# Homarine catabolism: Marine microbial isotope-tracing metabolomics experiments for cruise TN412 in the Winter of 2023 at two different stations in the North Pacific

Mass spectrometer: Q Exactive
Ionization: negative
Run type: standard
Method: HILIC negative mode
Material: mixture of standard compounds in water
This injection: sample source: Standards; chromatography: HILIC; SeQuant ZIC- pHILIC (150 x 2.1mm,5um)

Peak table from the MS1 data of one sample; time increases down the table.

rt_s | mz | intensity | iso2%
658 | 258.032 | 7.7e4 | -
658 | 133.032 | 2.6e4 | -
659 | 337.086 | 5.3e4 | -
660 | 219.175 | 3.6e4 | -
660 | 322.115 | 3.1e4 | -
661 | 145.123 | 3.5e4 | -
662 | 123.055 | 1.2e5 | -
662 | 168.049 | 4.4e4 | -
662 | 202.072 | 4.0e4 | -
665 | 82.960 | 2.2e4 | -
666 | 384.020 | 1.1e5 | -
666 | 61.036 | 7.4e4 | -
666 | 256.236 | 3.6e4 | -
667 | 442.011 | 4.7e4 | -
669 | 171.516 | 5.4e4 | -
669 | 268.071 | 4.0e4 | -
670 | 112.984 | 2.2e4 | -
671 | 120.056 | 1.7e5 | -
671 | 121.051 | 1.1e5 | -
671 | 157.051 | 1.1e5 | -
671 | 145.122 | 4.1e4 | -
671 | 143.070 | 2.3e4 | -
672 | 180.958 | 4.7e4 | -
672 | 283.629 | 4.0e4 | -
672 | 157.011 | 3.6e4 | -
673 | 230.967 | 3.1e4 | -
675 | 61.006 | 3.6e4 | -
676 | 238.949 | 3.8e4 | -
676 | 96.984 | 2.6e4 | -
677 | 82.029 | 1.6e5 | -
677 | 134.035 | 1.5e5 | -
677 | 68.013 | 1.5e5 | -
677 | 130.040 | 1.3e5 | -
677 | 82.040 | 1.3e5 | -
677 | 136.051 | 1.2e5 | -
677 | 123.055 | 1.2e5 | -
677 | 171.067 | 1.1e5 | -
677 | 118.040 | 1.1e5 | -
677 | 122.035 | 1.1e5 | -
677 | 150.066 | 1.1e5 | -
